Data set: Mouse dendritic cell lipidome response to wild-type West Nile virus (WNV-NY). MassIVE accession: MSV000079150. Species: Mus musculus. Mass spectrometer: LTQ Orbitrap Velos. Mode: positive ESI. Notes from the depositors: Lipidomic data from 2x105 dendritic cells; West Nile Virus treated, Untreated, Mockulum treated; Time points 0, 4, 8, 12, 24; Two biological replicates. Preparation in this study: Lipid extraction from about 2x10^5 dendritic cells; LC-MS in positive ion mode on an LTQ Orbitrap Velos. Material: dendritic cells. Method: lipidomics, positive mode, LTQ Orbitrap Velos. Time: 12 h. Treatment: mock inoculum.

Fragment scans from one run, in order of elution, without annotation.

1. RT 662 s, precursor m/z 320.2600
masses = { 303.1804,302.1915,292.1047,278.2435,276.1535,274.1725,264.1671,246.1456,205.1841,152.1438 };
heights = { 100,24,4,6,5,4,8,4,4,3 };

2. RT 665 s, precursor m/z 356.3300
masses = { 340.0927,339.2543,338.2474,326.0088,324.3170,311.1660,307.1683,270.1066,268.1331,266.1624 };
heights = { 9,64,29,11,10,25,100,22,20,9 };

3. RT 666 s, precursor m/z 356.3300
masses = { 339.1492,338.2085,328.0510,325.1542,311.2556,307.0887,270.1514,269.1260,268.0901,256.0838 };
heights = { 73,25,9,8,25,100,24,12,10,9 };

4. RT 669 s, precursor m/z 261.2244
masses = { 243.1896,233.2817,187.0836,177.1363,173.1614,163.0827,161.0772,149.0964,147.0797,135.0506 };
heights = { 100,6,5,9,7,16,6,11,5,9 };

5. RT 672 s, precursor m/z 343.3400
masses = { 325.2176,325.0425,313.0086,247.1310,240.2338,223.0551,203.9175,157.1227,139.1124,115.0404 };
heights = { 61,57,100,32,44,42,30,44,48,69 };

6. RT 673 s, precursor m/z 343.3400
masses = { 326.2896,325.3214,313.0291,301.2570,298.2600,297.2946,296.2535,280.3019,243.1501,240.2730 };
heights = { 18,56,29,10,58,18,11,100,31,13 };

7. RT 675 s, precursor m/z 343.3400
masses = { 326.2619,325.2404,313.0404,311.2073,298.2446,283.0778,280.2015,243.0902,240.1623,227.0657 };
heights = { 25,100,34,15,60,13,100,49,20,12 };

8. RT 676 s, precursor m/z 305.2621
masses = { 288.2072,287.1850,277.2700,273.2022,263.2828,259.2400,249.1676,247.2470,245.2599,151.0395 };
heights = { 21,100,19,42,9,17,17,10,12,66 };

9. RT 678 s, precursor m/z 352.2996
masses = { 335.2646,334.2518,320.1444,306.3027,294.2736,292.9954,289.1104,281.2641,261.2557,225.2331 };
heights = { 100,72,15,8,46,6,8,6,6,7 };

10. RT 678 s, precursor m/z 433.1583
masses = { 377.1053,335.1738,322.8799,320.9895,279.0775,244.9534,222.9884,215.1055,158.9967,147.1516 };
heights = { 100,7,4,42,31,16,9,12,3,2 };

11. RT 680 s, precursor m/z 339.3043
masses = { 322.3018,321.2614,311.3446,307.2590,303.2880,294.2159,276.3170,267.3095,249.1116,210.1865 };
heights = { 11,33,8,5,4,100,7,6,5,4 };

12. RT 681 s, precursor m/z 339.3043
masses = { 322.2854,321.2647,307.2279,303.2531,295.2678,294.2313,276.2534,267.2045,265.2402,249.1710 };
heights = { 12,53,5,7,5,100,6,6,5,5 };

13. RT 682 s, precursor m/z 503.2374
masses = { 486.3296,485.1992,448.1537,447.1630,372.2999,371.2039,354.2773,353.1911,316.1937,315.1291 };
heights = { 8,8,2,37,4,100,2,84,2,60 };

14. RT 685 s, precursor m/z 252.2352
masses = { 235.2126,234.1282,217.2655,210.2032,196.0547,194.1502,193.0733,182.1595,161.0872,156.1010 };
heights = { 100,66,32,7,30,7,6,6,8,6 };

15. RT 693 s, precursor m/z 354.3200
masses = { 327.0767,314.3018,285.0131,279.9325,216.1157,214.8648,179.2306,123.0610,103.0763,102.0897 };
heights = { 9,6,16,6,5,5,5,6,100,5 };

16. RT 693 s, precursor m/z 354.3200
masses = { 337.2677,336.3492,318.2663,309.2053,298.2518,291.3380,267.0705,175.1577,165.1582,103.0446 };
heights = { 75,38,24,32,15,11,27,35,16,100 };

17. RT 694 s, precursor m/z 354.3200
masses = { 337.2441,336.2465,309.3604,308.3824,298.2203,296.2140,282.3098,267.0612,175.1975,103.0324 };
heights = { 64,66,22,13,15,14,31,21,41,100 };

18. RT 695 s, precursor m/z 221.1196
masses = { 203.2268,193.1463,179.0922,175.2147,165.0496,163.1049,161.1890,151.1380,133.1394,109.1194 };
heights = { 88,30,49,11,100,9,10,11,11,9 };

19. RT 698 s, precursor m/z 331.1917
masses = { 331.1945,313.1776,295.2204,275.0833,274.0809,271.0831,255.0165,252.9531,244.1591,219.1220 };
heights = { 72,43,7,100,8,8,17,44,14,7 };

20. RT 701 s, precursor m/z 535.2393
masses = { 519.3036,518.4847,517.3909,507.0696,503.2790,479.1924,467.2587,465.2301,450.9088,448.2714 };
heights = { 31,26,22,30,17,19,100,14,13,21 };

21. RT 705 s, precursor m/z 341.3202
masses = { 324.1909,323.2412,296.2862,294.2227,293.2623,278.2078,269.1386,252.1123,223.1243,196.0791 };
heights = { 29,48,28,8,48,100,9,10,9,66 };

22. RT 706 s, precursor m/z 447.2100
masses = { 431.0992,430.4362,429.3314,392.0558,391.1047,354.2240,353.1531,335.0376,297.1147 };
heights = { 2,3,4,5,100,3,60,2,3 };

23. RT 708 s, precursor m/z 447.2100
masses = { 431.1632,430.2641,429.3929,392.0825,391.1141,354.1687,353.1515,335.1204,297.0982 };
heights = { 3,2,4,4,100,3,54,3,3 };

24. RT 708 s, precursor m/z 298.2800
masses = { 281.2009,280.1913,263.2148,245.1508,244.1388,226.1429,225.1664,207.2027,179.1636,149.1190 };
heights = { 76,100,54,21,6,77,27,4,5,4 };

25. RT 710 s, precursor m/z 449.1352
masses = { 393.1231,392.2338,369.1931,337.0010,335.2250,313.1314,257.1231,243.0136,196.9866,99.0192 };
heights = { 100,6,19,21,7,9,7,6,24,13 };

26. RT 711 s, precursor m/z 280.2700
masses = { 263.1862,262.1978,245.1754,244.1864,224.1311,184.1008,179.1192,170.0926,165.1280,156.0991 };
heights = { 100,13,41,5,2,4,3,3,2,2 };

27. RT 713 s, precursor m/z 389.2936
masses = { 372.2414,371.2948,357.4297,353.1531,344.2159,343.2419,333.1617,329.1343,326.2382,315.1710 };
heights = { 15,100,7,8,10,8,17,7,11,11 };

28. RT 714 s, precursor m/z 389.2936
masses = { 372.3033,371.3012,357.2299,345.4227,344.4007,343.3808,333.0610,326.2271,325.1190,269.2682 };
heights = { 50,100,13,8,21,14,14,17,9,8 };

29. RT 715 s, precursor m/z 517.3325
masses = { 500.3156,499.3724,485.3244,482.3581,472.2946,471.3755,461.2582,459.2553,433.2449,300.2622 };
heights = { 71,56,14,17,19,19,36,100,73,36 };

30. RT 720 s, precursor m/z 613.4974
masses = { 603.8168,597.0402,596.2476,595.2151,557.2330,358.1846,357.0906,356.1542,355.1358,318.3074 };
heights = { 21,14,33,37,45,36,26,22,14,100 };

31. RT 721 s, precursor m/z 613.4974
masses = { 597.3467,596.3399,595.3036,557.2640,556.3898,358.1146,357.0397,356.2194,355.1228,318.3300 };
heights = { 19,51,56,77,24,83,96,29,20,100 };

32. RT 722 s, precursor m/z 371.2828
masses = { 310.9995,299.2244,281.2136,268.2658,245.1770,227.1661,195.0379,181.1603,163.1496,116.9691 };
heights = { 8,24,18,8,48,25,100,8,7,21 };

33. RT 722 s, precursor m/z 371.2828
masses = { 355.0273,353.2362,328.9571,317.2611,315.1510,299.1915,281.1927,268.2751,259.2183,227.1858 };
heights = { 10,46,12,3,6,100,7,10,5,5 };

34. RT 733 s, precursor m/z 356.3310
masses = { 339.2325,338.2804,326.2040,311.1866,310.2150,296.2097,293.2796,281.7185,274.1241,238.2815 };
heights = { 88,100,17,42,16,53,57,15,56,19 };

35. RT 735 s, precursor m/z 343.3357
masses = { 326.2887,325.2216,312.9959,298.3122,295.2410,287.1390,280.2321,271.2365,253.1985,243.0690 };
heights = { 16,27,11,12,7,5,100,23,6,8 };

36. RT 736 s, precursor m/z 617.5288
masses = { 586.2676,585.2640,581.5064,558.2731,557.2687,543.2197,377.1524,368.8235,319.1519,287.3496 };
heights = { 37,100,4,5,16,4,18,5,4,5 };

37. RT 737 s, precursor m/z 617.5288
masses = { 601.3889,600.4199,599.3808,586.3041,585.3090,582.4454,581.8174,557.2134,504.1338,320.1962 };
heights = { 20,22,34,25,100,7,9,12,7,20 };

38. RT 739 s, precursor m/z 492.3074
masses = { 474.3137,447.2097,429.3405,394.0936,391.1435,353.1903,195.0377,184.0753,116.9692,104.1074 };
heights = { 4,100,3,4,5,11,23,11,9,4 };

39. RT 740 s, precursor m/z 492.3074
masses = { 483.9874,475.4360,474.4497,447.2102,437.1083,432.3190,429.1986,228.2303,195.0324,117.0431 };
heights = { 4,8,15,100,2,8,4,3,87,4 };

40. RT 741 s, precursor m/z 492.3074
masses = { 483.9625,475.3427,474.2965,447.1320,434.3028,433.3559,432.1765,282.3111,194.9642,116.9451 };
heights = { 9,13,20,96,3,4,6,5,100,4 };

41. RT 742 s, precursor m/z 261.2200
masses = { 243.2076,233.1978,229.1768,177.1370,173.0395,163.2138,161.1063,149.1030,135.0887,121.1204 };
heights = { 100,6,9,10,7,15,9,12,8,6 };

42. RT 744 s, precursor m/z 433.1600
masses = { 415.2593,377.7251,377.0604,335.2088,322.9617,320.9681,279.0837,244.9473,223.0044,215.0910 };
heights = { 4,4,100,7,8,52,34,16,10,13 };

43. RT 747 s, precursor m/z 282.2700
masses = { 265.2398,264.2352,247.2361,246.2684,245.2238 };
heights = { 100,10,36,2,4 };

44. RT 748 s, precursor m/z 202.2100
masses = { 202.2093,202.1572,202.1097,202.0796,202.0327,202.0224,201.2062 };
heights = { 40,2,1,100,1,1,15 };

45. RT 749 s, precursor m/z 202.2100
masses = { 182.1214,136.0651,130.1242,117.1494,116.1481,110.1449,109.0182,102.1013,89.1269,88.0974 };
heights = { 5,6,8,13,13,6,5,36,30,100 };

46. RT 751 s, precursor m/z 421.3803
masses = { 404.1294,403.2273,394.0727,393.1329,389.3136,375.3116,361.2988,349.2609,343.2350,222.1466 };
heights = { 15,38,4,84,6,13,5,5,5,100 };

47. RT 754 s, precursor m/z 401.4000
masses = { 392.9427,384.1908,383.2387,363.3535,355.3127,345.2393,325.1345,202.2273,201.2363,200.2249 };
heights = { 23,24,100,21,32,20,16,51,73,39 };

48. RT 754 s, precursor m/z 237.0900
masses = { 237.0862,195.0380,152.9906,134.9799,116.9692 };
heights = { 15,100,4,13,75 };

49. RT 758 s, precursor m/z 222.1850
masses = { 222.1850,200.2016,190.1243,185.9859,180.1116,166.0591,165.0564,132.9879,109.1025,101.8688 };
heights = { 100,2,3,1,3,4,2,1,1,1 };

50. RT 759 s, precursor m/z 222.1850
masses = { 205.0996,198.9962,193.2439,187.1169,180.0218,176.1176,175.1716,166.0696,162.1693,149.0680 };
heights = { 29,18,30,22,15,12,19,100,19,23 };

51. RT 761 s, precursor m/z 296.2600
masses = { 279.1866,278.2343,261.1763,243.1437 };
heights = { 100,15,12,6 };

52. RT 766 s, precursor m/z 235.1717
masses = { 217.2043,193.0517,179.9812,179.0739,175.1568,165.1914,163.1221,161.1408,137.0744,135.1320 };
heights = { 49,14,3,100,2,4,3,3,3,3 };

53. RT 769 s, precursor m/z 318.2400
masses = { 301.2548,300.2740,290.2649,273.2253,263.1762,260.2710,258.1812,194.1941,188.1940,159.9634 };
heights = { 100,84,13,14,20,11,52,15,17,13 };

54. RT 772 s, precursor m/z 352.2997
masses = { 335.2673,334.2503,320.2494,317.2525,316.3114,307.3098,294.2603,282.2226,278.2935,165.0622 };
heights = { 91,100,34,30,14,23,12,11,13,44 };

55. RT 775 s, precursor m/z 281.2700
masses = { 264.2530,263.2380,249.2281,246.2280,245.2396,225.1972,166.1595,165.2013 };
heights = { 100,12,3,42,4,2,3,2 };

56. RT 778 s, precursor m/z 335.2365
masses = { 318.2923,317.2078,303.2034,279.2106,277.2117,243.1161,223.1364,205.1642,195.2426,149.0696 };
heights = { 38,100,17,27,27,12,25,22,19,15 };

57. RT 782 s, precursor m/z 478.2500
masses = { 461.2364,460.3718,446.3642,433.2749,422.1622,421.1878,418.2374,202.2090,201.1239,200.2548 };
heights = { 46,19,22,35,100,30,24,20,82,57 };

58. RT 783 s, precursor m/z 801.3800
masses = { 784.4006,783.6284,749.7819,740.6880,706.6771,697.9109,654.8513,431.2413,345.1724,219.1009 };
heights = { 39,55,100,43,36,49,33,29,28,80 };

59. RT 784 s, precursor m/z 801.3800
masses = { 784.0684,750.5186,749.7386,740.9447,706.8666,698.0465,654.8871,517.3083,431.2091,219.0711 };
heights = { 43,25,100,45,41,55,34,26,28,78 };

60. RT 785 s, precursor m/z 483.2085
masses = { 469.1849,466.2725,465.2191,455.1916,436.2927,427.2336,423.1725,420.4646,419.2862,395.2044 };
heights = { 10,38,100,10,10,13,11,11,26,11 };

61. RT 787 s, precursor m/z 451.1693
masses = { 433.1530,395.0868,387.1887,377.1112,331.1512 };
heights = { 57,100,66,2,5 };

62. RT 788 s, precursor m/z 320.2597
masses = { 303.2763,302.1597,285.2200,278.1293,274.2287,264.1010,263.0682,261.0536,218.2232,208.1109 };
heights = { 100,34,9,5,5,6,7,7,5,9 };

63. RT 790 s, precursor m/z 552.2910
masses = { 451.1689,433.1585,395.1057,387.1971,331.1337 };
heights = { 100,10,18,14,3 };

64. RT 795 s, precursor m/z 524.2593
masses = { 515.4570,507.0204,506.0047,492.3188,482.2971,481.2447,479.3557,469.2274,451.1036,430.3990 };
heights = { 9,100,20,8,24,12,16,13,93,7 };

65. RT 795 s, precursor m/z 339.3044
masses = { 321.2496,321.0314,279.1983,275.0704,267.1988,257.0594,251.1311,249.1876,175.0169,165.0328 };
heights = { 13,60,21,100,14,18,17,22,22,43 };

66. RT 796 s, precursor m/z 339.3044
masses = { 322.1796,321.1632,307.1850,297.2677,294.2214,283.1359,279.1632,275.0252,267.2026,251.1596 };
heights = { 11,44,15,6,100,6,4,13,7,3 };

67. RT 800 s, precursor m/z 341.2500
masses = { 324.1971,323.1835,306.1740,296.1749,293.1470,288.2314,278.1633,277.2818,269.1500,251.1179 };
heights = { 100,19,4,10,24,3,9,4,5,20 };

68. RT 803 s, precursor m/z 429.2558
masses = { 411.2910,383.2935,359.0317,341.0208,318.9258,233.1563,208.9550,167.0571,149.0461,98.9852 };
heights = { 6,9,51,21,6,6,37,5,15,100 };

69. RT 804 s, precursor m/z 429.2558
masses = { 412.1834,411.2454,410.2642,393.1682,383.2650,373.2507,341.0090,318.8400,233.1857,208.8591 };
heights = { 12,61,8,17,61,15,100,83,15,14 };

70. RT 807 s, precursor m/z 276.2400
masses = { 259.1743,241.2585,231.1312,221.2150,207.1843,179.0597,175.1729,163.1487,161.0425,149.1322 };
heights = { 100,31,5,5,5,4,8,10,7,7 };

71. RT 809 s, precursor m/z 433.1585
masses = { 416.4174,415.3295,377.9514,377.0951,335.2344,321.0067,279.0954,244.9939,223.0277,215.1708 };
heights = { 3,5,3,100,8,42,31,11,9,10 };

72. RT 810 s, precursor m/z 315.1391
masses = { 297.2607,285.0266,279.2503,270.2889,259.0521,241.0521,231.0419,229.0081,175.0122,85.1048 };
heights = { 9,4,3,3,100,8,80,5,84,4 };

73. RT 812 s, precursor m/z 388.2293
masses = { 371.2457,370.2459,352.2961,344.2924,343.1866,342.1868,332.1511,262.1980,261.1193,163.1825 };
heights = { 70,37,15,100,49,30,46,20,13,26 };

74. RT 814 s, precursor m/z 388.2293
masses = { 371.2230,370.2216,352.3019,344.2488,343.1605,342.2469,332.1876,316.2911,262.1956,163.0341 };
heights = { 77,33,13,100,60,34,33,16,32,24 };

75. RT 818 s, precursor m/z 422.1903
masses = { 405.2265,404.3278,394.3434,387.3361,377.2340,366.3214,345.1768,324.3563,315.1117,293.2362 };
heights = { 100,17,4,4,3,3,4,10,3,3 };

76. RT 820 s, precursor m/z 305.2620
masses = { 288.3038,287.2201,277.2021,270.2882,269.2570,243.2008,179.1273,151.0455,133.0727,89.1220 };
heights = { 18,100,16,15,14,17,28,60,13,15 };

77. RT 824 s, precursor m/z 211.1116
masses = { 194.1526,193.1190,183.2225,175.1993,155.1712,133.1484,123.0790,115.0923,109.1419,95.0741 };
heights = { 28,100,8,21,33,9,8,8,13,8 };

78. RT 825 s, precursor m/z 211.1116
masses = { 194.1853,193.1281,183.1865,175.2156,169.0798,165.1040,154.9869,141.0830,137.1759,99.0972 };
heights = { 18,100,10,17,7,27,21,7,9,14 };

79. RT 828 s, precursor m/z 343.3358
masses = { 325.2163,287.0704,283.1123,231.0802,227.0488,175.0167,168.9815,107.8609,98.9409 };
heights = { 4,100,31,6,21,19,4,4,3 };

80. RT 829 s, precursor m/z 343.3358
masses = { 326.1890,325.2269,313.1162,311.2342,298.1964,288.2104,287.0798,280.2273,269.2760,243.1732 };
heights = { 23,42,14,12,41,11,88,100,10,34 };

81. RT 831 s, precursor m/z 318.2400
masses = { 318.2379,302.2021,301.2314,300.2125,290.1815,288.3400,283.2905,276.2566,236.2492,157.0501 };
heights = { 100,4,26,17,4,2,4,3,2,2 };

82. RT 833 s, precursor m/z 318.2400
masses = { 302.2805,301.2020,300.1616,283.3103,273.2508,260.2350,197.1717,186.9652,180.1583,177.0928 };
heights = { 12,100,64,12,11,16,8,10,8,11 };

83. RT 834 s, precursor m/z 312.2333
masses = { 303.3342,295.3053,294.3135,280.2850,277.2395,267.2912,240.1953,239.1839,222.2609,170.0529 };
heights = { 4,100,52,13,12,9,6,4,7,5 };

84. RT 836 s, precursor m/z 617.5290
masses = { 600.3997,599.2083,581.3317,573.5684,572.1247,543.5280,540.3561,477.2856,453.3959,320.2201 };
heights = { 89,100,16,14,16,20,11,14,11,20 };

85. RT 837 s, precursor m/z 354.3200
masses = { 318.2432,103.0764 };
heights = { 100,22 };

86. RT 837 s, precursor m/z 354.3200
masses = { 337.2253,336.1949,319.1437,318.2301,309.3077,308.3319,282.2150,267.0323,175.1335,103.0360 };
heights = { 9,14,3,100,3,3,2,6,8,16 };

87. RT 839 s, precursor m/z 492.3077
masses = { 450.1555,447.2095,394.0932,393.0908,338.0304,337.0271,260.9941,228.2346,195.0380,116.9688 };
heights = { 40,22,100,50,28,30,16,10,20,9 };

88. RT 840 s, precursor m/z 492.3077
masses = { 483.7332,475.4438,474.4963,450.2029,449.1968,447.3020,436.1584,394.2023,393.0419,194.9912 };
heights = { 51,14,15,100,22,16,17,16,13,51 };

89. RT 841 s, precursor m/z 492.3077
masses = { 484.0042,475.2919,474.2843,450.1536,449.3511,447.3185,436.2054,394.1681,393.1629,195.0121 };
heights = { 60,23,17,100,15,29,13,32,9,63 };

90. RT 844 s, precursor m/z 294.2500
masses = { 277.1558,276.2081,259.1855,241.1596,238.1342,234.1246,224.1662,210.1476,196.1253,170.0858 };
heights = { 94,100,33,8,13,15,4,9,8,25 };

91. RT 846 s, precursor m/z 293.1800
masses = { 275.1430,265.1713,257.1884,247.1601,237.0671,233.1355,219.1283 };
heights = { 20,3,3,4,40,100,3 };

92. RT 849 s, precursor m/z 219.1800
masses = { 201.1366,191.0848,177.1337,175.2153,163.1845,159.0492,149.0821,141.0390,123.1387,121.1302 };
heights = { 100,31,20,14,21,33,25,82,16,20 };

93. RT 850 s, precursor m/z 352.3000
masses = { 335.2992,334.2809,334.2456,320.2302,316.2271,260.1535,249.0336,194.0318,152.1585,101.0375 };
heights = { 66,47,55,52,100,42,45,49,42,41 };

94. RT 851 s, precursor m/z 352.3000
masses = { 335.2491,334.2680,320.2153,317.2159,307.2369,296.3546,294.2500,292.1820,278.1233,225.1619 };
heights = { 90,75,98,28,15,17,100,19,15,16 };

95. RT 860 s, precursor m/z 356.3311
masses = { 339.1772,338.2089,320.2347,318.1934,292.2055,284.1593,283.2269,266.2068,238.1790,237.2437 };
heights = { 15,93,6,24,5,100,23,7,8,5 };

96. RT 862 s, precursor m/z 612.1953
masses = { 595.1707,509.0932,500.2478,423.0041,407.0094,357.0697,299.0617,285.0121,167.0557,117.0110 };
heights = { 18,10,23,11,11,13,11,10,9,100 };

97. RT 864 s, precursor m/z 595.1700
masses = { 565.1830,540.0276,539.1852,509.1436,481.2291,407.0323 };
heights = { 17,3,100,4,3,9 };

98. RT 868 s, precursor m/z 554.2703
masses = { 548.0726,545.7870,537.3269,536.3529,510.8062,499.1603,498.4142,481.2690,453.2807,452.2526 };
heights = { 13,16,44,62,13,99,38,30,100,48 };

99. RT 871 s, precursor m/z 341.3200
masses = { 324.2270,323.2687,306.2252,299.2448,297.0906,296.2291,293.1859,281.2212,278.2340,263.2738 };
heights = { 24,8,3,14,4,100,8,23,4,2 };

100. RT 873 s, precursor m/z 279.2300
masses = { 262.2196,261.1886,243.2130,223.2009,165.1392,137.0921,135.0721,127.0789,123.1035,109.1040 };
heights = { 21,100,36,11,14,14,16,19,11,13 };

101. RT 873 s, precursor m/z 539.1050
masses = { 539.1048,509.0942,393.0901,337.0266,239.0491,147.0219,117.0111 };
heights = { 11,10,19,5,3,5,100 };

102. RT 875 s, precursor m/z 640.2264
masses = { 624.7592,623.4423,622.3422,621.3458,598.2499,595.2097,584.4545,583.3978,579.5276,465.2352 };
heights = { 7,17,22,19,7,100,25,14,8,9 };

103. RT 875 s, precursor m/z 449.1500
masses = { 449.1530,403.2303,393.0899,337.0265,260.9946,147.1181 };
heights = { 79,2,100,32,32,4 };

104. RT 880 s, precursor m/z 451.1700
masses = { 433.2146,395.0894,394.1427,387.1904 };
heights = { 12,100,6,14 };

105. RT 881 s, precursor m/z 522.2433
masses = { 522.2468,505.1656,504.1883,466.1725,450.1339,449.1572,448.2849 };
heights = { 3,48,11,12,3,100,6 };

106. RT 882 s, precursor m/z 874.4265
masses = { 856.3882,818.4865,596.2689,595.1925,565.2445,539.0958,509.0949,280.2117,263.2669,245.2174 };
heights = { 5,3,3,100,12,40,6,49,13,6 };

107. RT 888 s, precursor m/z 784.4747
masses = { 767.5248,766.4346,728.4019,726.2500,724.9376,643.8190,449.0914,368.2934,280.1764,184.0865 };
heights = { 34,47,100,8,9,7,8,61,7,16 };

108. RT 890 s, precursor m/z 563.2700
masses = { 546.4545,545.4566,531.3820,518.3678,507.2051,434.3909,433.1974,387.2357,369.2336,331.0583 };
heights = { 28,90,12,100,91,13,34,20,46,16 };

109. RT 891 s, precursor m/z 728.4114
masses = { 711.5376,710.4135,449.1285,448.2582,393.1339,390.3059,297.2106,280.2253,263.2851,245.2488 };
heights = { 10,9,66,10,18,8,4,100,11,5 };

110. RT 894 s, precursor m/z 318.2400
masses = { 318.2387,302.3274,301.2752,300.2210,283.2564,272.1891,262.0173,244.2453,243.1461,191.1054 };
heights = { 100,4,12,6,2,2,2,1,1,2 };

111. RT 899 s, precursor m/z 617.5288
masses = { 605.6317,600.4394,599.5804,586.4089,581.5425,573.4072,560.7475,460.3976,459.2690,320.3365 };
heights = { 22,59,79,19,17,26,14,32,27,100 };

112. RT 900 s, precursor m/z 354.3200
masses = { 340.6752,318.2427,287.0753,103.0763 };
heights = { 6,100,6,85 };

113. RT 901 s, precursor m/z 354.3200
masses = { 337.2795,336.3353,318.2263,309.2359,298.2490,282.2436,267.0450,216.2173,175.1224,103.0547 };
heights = { 19,33,100,17,5,6,9,15,22,30 };

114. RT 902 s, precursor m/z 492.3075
masses = { 492.3008,483.8838,483.1114,475.3003,474.3866,447.1306,436.2732,264.9680,194.9257,116.9500 };
heights = { 8,7,4,14,23,11,4,4,100,5 };

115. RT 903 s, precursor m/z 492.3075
masses = { 483.8642,475.3856,474.3301,457.3640,447.2451,433.3621,432.2863,228.1673,195.8610,194.9344 };
heights = { 10,18,47,7,10,6,4,3,7,100 };

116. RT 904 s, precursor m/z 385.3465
masses = { 378.7523,325.2286,313.2453,265.1979,109.1021,95.0862,92.8900 };
heights = { 54,95,100,59,67,57,45 };

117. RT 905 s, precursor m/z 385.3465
masses = { 368.2279,367.2443,353.2899,349.2971,343.1526,313.2322,298.2440,297.2570,280.2451,88.0964 };
heights = { 12,35,11,5,5,11,5,6,100,11 };

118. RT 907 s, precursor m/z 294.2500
masses = { 277.1996,276.2510,259.2032,241.2351,238.1540,231.2256,224.1983,210.1795,170.1114,137.0746 };
heights = { 100,55,18,5,3,11,4,8,25,3 };
